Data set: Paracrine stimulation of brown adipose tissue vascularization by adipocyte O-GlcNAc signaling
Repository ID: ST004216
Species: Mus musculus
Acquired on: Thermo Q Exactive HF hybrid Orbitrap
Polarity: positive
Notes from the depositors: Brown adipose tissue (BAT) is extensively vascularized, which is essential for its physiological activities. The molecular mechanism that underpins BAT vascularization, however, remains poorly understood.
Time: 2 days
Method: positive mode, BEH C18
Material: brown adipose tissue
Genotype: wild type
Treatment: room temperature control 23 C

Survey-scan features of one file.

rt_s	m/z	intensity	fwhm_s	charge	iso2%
470	140.0683	4.0e5	17	-	-
470	253.1798	3.4e5	4	-	-
470	115.0367	4.8e5	29	-	-
470	221.1173	3.4e5	3	-	-
471	334.2350	3.1e5	12	-	-
471	113.0962	1.5e6	3	-	-
471	239.1617	9.3e5	4	1	-
471	167.1044	6.7e5	3	-	-
471	95.0856	4.4e5	3	-	-
472	73.0649	4.6e6	6	-	-
472	129.0911	2.8e6	3	1	-
472	134.9966	8.7e5	6	-	-
472	273.1095	6.8e5	2	-	-
472	225.1461	6.6e5	3	-	-
472	111.0805	6.2e5	3	-	-
472	97.0649	4.7e5	3	-	-
472	115.0755	3.2e5	3	-	-
473	251.1278	8.1e5	3	-	-
473	199.1695	4.7e5	3	-	-
473	177.0548	4.4e5	3	-	-
473	397.2009	6.3e5	3	-	-
473	243.0960	5.7e5	3	-	-
473	234.5707	5.4e5	3	-	-
473	504.2960	5.0e5	4	1	-
474	236.0882	4.6e6	3	2	-
474	119.0857	4.3e6	3	1	-
474	229.1411	3.9e6	6	-	-
474	846.4415	2.9e6	3	1	16
474	281.1383	2.8e6	3	1	-
474	143.9591	2.6e6	6	-	-
474	851.3970	2.6e6	3	1	19
474	135.0805	2.2e6	3	1	-
474	453.1675	2.0e6	5	1	6
474	245.0934	1.4e6	3	2	-
474	227.0829	1.3e6	3	2	-
474	236.0693	1.2e6	3	2	-
474	434.1849	1.2e6	2	2	-
474	235.0692	9.2e5	3	2	-
474	265.1090	9.0e5	3	2	-
474	91.0543	7.3e5	3	-	-
474	490.2803	6.5e5	3	1	-
474	443.1715	6.4e5	2	2	-
474	515.1367	6.1e5	3	1	75
474	499.1646	5.7e5	3	1	-
474	442.1711	5.2e5	2	-	-
474	103.8013	5.2e5	3	-	-
474	295.1175	4.8e5	3	-	-
474	237.0671	4.5e5	4	-	-
474	107.0856	4.5e5	3	-	-
474	500.1498	4.4e5	3	-	-
474	531.2748	4.3e5	2	-	-
474	247.5961	3.9e5	3	-	-
474	245.0746	3.9e5	3	-	-
474	219.0942	3.8e5	4	-	-
474	103.8024	3.7e5	3	-	-
474	867.3708	3.6e5	3	1	-
474	426.1962	3.4e5	2	-	-
474	228.0995	3.2e5	3	-	-
474	520.2912	3.0e5	4	1	-
474	108.0579	3.0e5	3	-	-
474	194.1518	2.5e6	3	1	-
474	225.1487	2.3e6	3	1	-
474	184.1698	1.8e6	3	1	-
474	155.0704	8.0e5	3	-	-
474	247.1304	6.6e5	3	-	-
474	220.1697	3.8e5	3	-	-
474	256.1220	3.0e5	2	-	-
475	302.2147	1.1e6	3	1	-
475	272.2220	3.6e5	3	-	-
475	319.2266	3.0e5	5	-	-
477	293.1746	1.4e6	3	1	-
477	219.1744	1.3e6	3	1	-
477	315.1565	5.5e5	3	-	-
477	116.9721	1.2e6	223	-	-
477	330.2637	3.5e5	4	-	-
478	333.2634	1.1e6	3	1	-
478	355.2453	9.2e5	2	1	-
478	297.2423	5.5e5	4	1	-
478	279.2318	4.6e5	4	-	-
478	256.2271	6.3e5	5	1	-
479	73.0649	4.3e6	4	-	-
479	296.2194	4.3e6	4	1	-
479	242.2115	5.6e5	4	1	-
479	197.1538	4.9e5	3	-	-
479	325.2007	4.4e5	4	-	-
479	211.1694	4.3e5	5	-	-
479	319.2953	4.0e5	3	1	-
479	193.1589	3.2e5	5	-	-
480	116.9860	4.6e6	8	-	-
480	143.9591	2.6e6	7	-	-
480	134.9966	9.0e5	6	-	-
480	293.1138	3.0e5	4	-	-
481	229.1411	3.7e6	8	-	-
481	399.1225	4.6e5	4	1	-
481	245.1747	1.7e6	4	1	-
481	267.1565	1.6e6	3	1	-
481	259.1903	9.9e5	4	1	-
481	227.1643	7.6e5	4	1	-
481	102.9704	4.3e5	21	-	-
481	167.1432	3.4e5	4	-	-
481	209.1538	3.2e5	4	-	-
482	237.1460	4.0e5	3	-	-
483	251.1254	8.7e5	2	-	-
483	115.0367	4.4e5	13	-	-
484	73.0649	4.6e6	5	-	-
485	437.1936	3.8e6	5	1	-
485	251.0704	2.8e6	3	1	-
485	370.2012	2.3e6	5	1	-
485	342.1700	1.9e6	3	1	-
485	149.0963	1.6e6	3	1	5
485	311.1278	1.1e6	3	1	-
485	223.0756	8.2e5	3	1	-
485	460.2697	5.9e5	6	-	-
485	363.0993	5.2e5	3	1	-
485	453.1677	4.3e5	5	1	-
485	236.0883	3.4e5	3	-	-
485	281.1384	2.9e5	3	-	-
486	309.2062	5.8e5	3	-	-
486	338.2073	3.2e5	5	-	-
487	161.0123	1.9e6	21	-	-
487	237.1462	6.0e5	3	-	-
487	194.1178	3.1e5	14	-	-
487	141.9588	5.0e6	26	-	-
488	140.9618	2.5e6	36	1	-
488	270.2427	1.1e6	3	1	-
488	127.9795	9.5e5	101	-	-
488	186.9812	6.0e5	95	-	-
488	132.9832	5.3e5	116	-	-
488	238.1803	2.9e5	3	-	-
488	125.9864	1.7e6	24	-	-
488	184.9858	1.3e6	41	-	-
488	346.3314	8.2e5	3	-	-
488	319.2342	8.2e5	3	-	-
488	177.9809	7.2e5	135	-	-
488	268.2271	5.5e5	5	-	-
488	332.2192	4.5e5	3	-	-
488	310.2378	4.4e5	4	-	-
488	317.8553	4.3e5	3	-	-
488	290.2088	3.3e5	3	-	-
488	112.0737	3.0e5	3	-	-
489	143.9592	3.0e6	14	-	-
489	134.1177	2.0e6	85	-	-
489	381.2502	1.2e6	3	1	-
489	319.2559	8.5e5	2	-	-
489	449.1960	7.4e5	3	-	-
489	452.2313	6.8e5	3	-	-
489	361.2839	6.2e5	3	-	-
489	292.2243	5.4e5	4	-	-
489	418.1665	4.1e5	3	-	-
489	454.1889	4.1e5	3	-	-
489	126.0904	3.7e5	2	-	-
489	461.1939	3.1e5	3	-	-
489	657.4587	4.1e6	3	1	8
489	434.2205	3.1e6	3	1	-
489	358.2342	2.9e6	3	1	-
489	356.1975	2.6e6	3	1	7
489	339.2203	1.8e6	3	-	-
489	100.0748	1.6e6	2	-	-
489	450.1930	1.3e6	3	1	103
489	356.2760	1.1e6	3	1	-
489	79.8099	1.1e6	3	-	-
489	112.0749	1.1e6	2	-	-
489	418.2430	8.6e5	3	1	-
489	85.0545	8.2e5	3	-	-
489	420.2048	7.8e5	3	-	-
489	79.8106	7.8e5	3	-	-
489	319.2332	7.3e5	3	-	-
489	300.2309	6.4e5	3	-	-
489	342.2603	6.3e5	3	-	-
489	402.1941	6.0e5	3	1	-
489	449.1856	5.7e5	3	-	-
489	336.2509	5.4e5	4	1	-
489	321.2496	5.2e5	3	-	-
489	324.2494	4.2e5	3	-	-
489	459.1932	3.9e5	3	-	-
489	467.2323	3.6e5	3	-	-
489	316.6859	3.3e5	2	-	-
490	79.5595	4.2e6	4	-	-
490	100.9569	5.5e5	144	-	-
490	182.9854	4.9e5	108	-	-
490	191.1796	3.7e5	3	-	-
490	359.1826	3.6e5	2	-	-
490	314.2690	3.4e5	4	-	-
491	184.9858	1.3e6	61	-	-
491	276.1018	2.9e5	2	-	-
492	125.9864	1.6e6	4	-	-
492	389.2897	3.9e5	2	-	-
492	371.2791	3.8e5	2	-	-
492	335.2191	2.1e6	3	1	-
492	313.2374	1.7e6	3	1	-
492	277.2162	1.2e6	4	1	-
492	411.2717	1.2e6	3	1	-
492	295.2267	9.6e5	4	1	-
492	186.1855	6.5e5	3	-	-
492	158.9725	5.1e5	66	-	-
492	209.1538	3.6e5	4	-	-
493	258.2791	1.3e6	3	1	-
493	338.2665	2.9e6	3	1	-
493	316.2846	1.9e6	3	1	-
493	298.2740	1.1e6	3	-	-
493	280.2634	5.2e5	3	-	-
493	318.2999	3.7e5	3	-	-
494	327.0779	7.1e5	3	1	-
494	307.0939	4.6e5	3	-	-
494	223.0638	4.2e5	6	-	-
495	111.1170	1.7e6	4	1	-
495	125.9864	1.6e6	7	1	-
495	113.0962	1.4e6	4	1	-
495	127.1119	9.7e5	4	1	-
495	95.0856	7.5e5	4	-	-
495	153.0888	5.9e5	3	-	-
495	81.0312	4.2e5	3	-	-
495	264.2533	3.9e5	3	-	-
495	228.2687	3.4e5	4	-	-
495	245.1061	3.1e5	3	-	-
495	167.1620	2.9e5	3	-	-
496	140.9619	2.5e6	14	-	-
496	291.1953	2.3e6	2	1	-
496	300.2895	1.8e6	3	1	-
496	331.1877	1.4e6	2	1	-
496	214.2531	5.2e5	4	-	-
496	142.1592	4.9e5	3	-	-
496	165.0548	4.5e5	2	-	-
496	253.1438	3.9e5	2	-	-
497	437.1934	3.6e6	3	1	4
497	415.2114	3.6e6	3	1	3
497	432.2379	1.6e6	3	1	-
497	257.1511	1.1e6	3	1	-
497	149.0962	7.9e5	4	-	-
497	460.2695	7.0e5	3	1	-
497	453.1674	4.1e5	3	-	-
497	163.0755	2.5e6	3	1	-
497	365.1357	1.4e6	3	1	-
497	343.1537	8.3e5	3	-	-
498	161.0962	2.5e6	3	1	-
498	299.1616	2.3e6	2	1	-
498	198.1855	2.0e6	3	1	-
498	203.1069	1.3e6	3	1	-
498	221.1173	5.2e5	4	1	-
498	293.2111	4.0e5	6	-	-
498	311.2215	3.6e5	4	1	-
499	220.1673	4.4e5	3	-	-
499	208.1674	1.7e6	3	-	-
499	143.9970	3.5e5	101	-	-
500	163.1119	4.4e5	12	-	-
501	301.1773	4.1e6	2	1	-
501	150.1126	2.7e6	105	-	-
501	245.1748	2.4e6	4	1	-
501	267.1567	1.8e6	4	1	-
501	107.0493	1.3e6	4	-	-
501	372.3107	5.1e5	3	-	-
501	115.0391	3.9e5	3	-	-
501	363.1478	3.9e5	2	-	-
501	167.0704	3.4e5	3	-	-
501	176.1283	3.0e5	4	-	-
502	271.1668	8.4e5	3	-	-
502	335.2190	3.5e5	4	-	-
502	286.2740	1.7e6	3	1	-
502	440.3371	6.2e5	5	-	-
502	270.2427	3.2e5	4	-	-
503	437.1935	2.4e6	4	1	-
503	415.2115	2.4e6	4	1	-
503	338.2664	2.4e6	3	1	-
503	316.2845	2.2e6	3	1	-
503	298.2739	7.9e5	3	1	-
503	337.2348	3.6e6	2	1	-
503	279.2318	2.4e6	2	1	-
503	75.0442	2.4e6	14	-	-
503	315.2529	2.1e6	2	1	-
503	297.2423	1.8e6	2	1	-
503	294.2428	1.1e6	4	-	-
503	316.2246	4.8e5	3	-	-
503	119.0857	4.7e5	5	-	-
503	332.2794	4.2e5	2	-	-
504	219.1745	1.3e6	3	1	-
505	87.0805	5.0e6	28	-	-
505	251.2006	1.5e6	2	1	-
505	291.1928	4.5e5	2	-	-
506	199.1695	9.5e5	3	1	-
506	277.0859	5.5e5	3	-	-
506	388.2118	2.1e6	4	1	-
506	105.0336	2.1e6	3	1	-
506	239.1618	1.2e6	3	1	-
506	381.1098	6.6e5	4	1	-
506	220.5728	4.8e5	3	2	-
506	227.2007	4.2e5	3	-	-
506	707.2823	4.0e5	3	1	-
507	181.1589	7.1e5	4	1	-
507	416.3371	4.8e5	3	1	-
507	94.0414	3.6e5	3	-	-
507	141.9588	4.7e6	6	-	-
507	263.1617	2.5e6	3	1	-
507	125.9864	1.7e6	21	1	-
507	223.1694	1.3e6	3	1	-
507	241.1801	1.3e6	3	1	-
507	297.2423	8.6e5	3	-	-
507	337.2347	8.0e5	3	-	-
507	258.2064	6.8e5	3	-	-
507	325.1321	3.7e5	2	-	-
507	205.1589	3.1e5	3	-	-
507	332.2794	2.9e5	3	-	-
508	277.1199	7.4e5	2	-	-
508	252.1959	5.0e5	3	-	-
508	398.3264	5.0e5	3	1	-
508	269.2112	4.0e5	8	-	-
509	278.2478	2.6e6	5	1	-
509	134.9966	9.2e5	26	-	-
509	195.1018	4.2e5	7	-	-
509	263.2006	1.6e6	3	1	-
509	303.1929	4.2e5	2	-	-
510	203.1433	3.3e5	3	-	-
510	422.3266	3.0e5	3	-	-
511	512.3354	4.2e5	2	-	-
511	269.2475	4.6e5	3	-	-
511	99.9693	3.0e5	137	-	-
511	440.2773	2.9e5	3	-	-
512	347.2791	2.5e6	3	1	-
512	353.2088	1.4e6	3	1	-
512	360.3108	1.4e6	3	1	-
512	353.1999	1.3e6	3	1	-
512	369.1724	9.4e5	3	1	100
512	201.1489	8.8e5	3	-	-
512	261.2214	7.6e5	3	-	-
512	169.1225	7.1e5	3	-	-
512	316.1795	6.3e5	2	-	-
512	145.1225	6.2e5	3	-	-
512	187.1332	5.7e5	3	-	-
512	368.1753	5.5e5	3	-	-
512	95.0857	5.2e5	4	-	-
512	399.2056	4.9e5	3	-	-
512	153.1276	4.5e5	4	-	-
512	651.4815	4.3e5	2	-	-
512	371.2105	3.8e5	3	-	-
512	123.1170	3.7e5	3	-	-
512	312.2534	3.6e5	3	-	-
512	369.2487	3.6e5	3	-	-
512	400.1908	3.3e5	3	-	-
512	147.1170	3.3e5	3	-	-
512	215.1301	3.0e5	3	-	-
512	84.3073	3.0e5	3	-	-
512	199.1332	3.0e5	3	-	-
512	167.1433	2.9e5	4	-	-
513	311.2581	3.0e6	3	1	-
513	183.1382	1.1e6	3	-	-
513	579.2934	1.1e6	2	1	-
513	223.0967	1.1e6	3	-	-
513	615.3868	7.8e5	2	-	-
513	165.1277	6.5e5	3	-	-
513	215.1644	4.8e5	3	-	-
513	373.1681	4.5e5	3	-	-
513	385.2262	3.9e5	3	-	-
513	135.1170	3.1e5	4	-	-
513	143.9592	2.7e6	12	-	-
514	316.2246	4.8e5	2	-	-
514	259.1905	1.1e6	5	1	-
514	253.2164	6.2e5	3	1	-
514	281.1723	5.8e5	5	-	-
514	317.2475	4.4e5	3	-	-
514	235.2059	3.9e5	3	-	-
514	276.2171	3.0e5	3	-	-
515	288.2533	1.1e6	3	1	-
515	267.1721	7.6e5	3	-	-
515	415.2117	4.4e5	3	-	-
515	310.2352	3.8e5	2	-	-
515	437.1938	3.0e5	2	-	-
516	424.3424	4.8e6	3	1	-
516	200.2013	2.5e6	3	-	-
516	278.2480	1.3e6	4	1	-
516	448.3425	9.4e5	3	1	-
516	129.9799	6.9e5	112	-	-
516	172.9881	5.1e5	94	-	-
516	127.9642	3.3e5	113	-	-
516	324.2170	4.8e6	3	1	6
516	579.2936	3.8e6	2	1	-
516	163.0392	2.1e6	2	1	-
516	181.0499	2.1e6	2	-	-
516	317.1150	1.9e6	3	1	-
516	130.9877	1.6e6	116	-	-
516	173.9850	1.1e6	142	-	-
516	121.0286	9.8e5	3	-	-
516	363.1116	8.7e5	3	-	-
516	285.1672	8.3e5	3	-	-
516	381.0844	8.1e5	2	-	-
516	379.0840	7.9e5	3	-	-
516	442.3531	6.7e5	6	-	-
516	263.2370	6.5e5	5	1	-
516	270.2430	5.8e5	3	-	-
516	363.3106	5.1e5	3	-	-
516	197.5809	4.5e5	3	-	-
516	378.0871	4.1e5	2	-	-
516	75.2840	3.9e5	3	-	-
516	347.1339	3.4e5	4	-	-
516	598.4090	3.4e5	3	-	-
516	158.0127	2.9e5	76	-	-
517	141.9588	5.0e6	50	-	-
517	320.2560	4.8e6	5	1	2
517	298.2741	4.1e6	3	1	-
517	286.3105	6.7e5	3	-	-
517	248.2011	3.2e5	3	-	-
518	98.9615	1.3e6	367	-	-
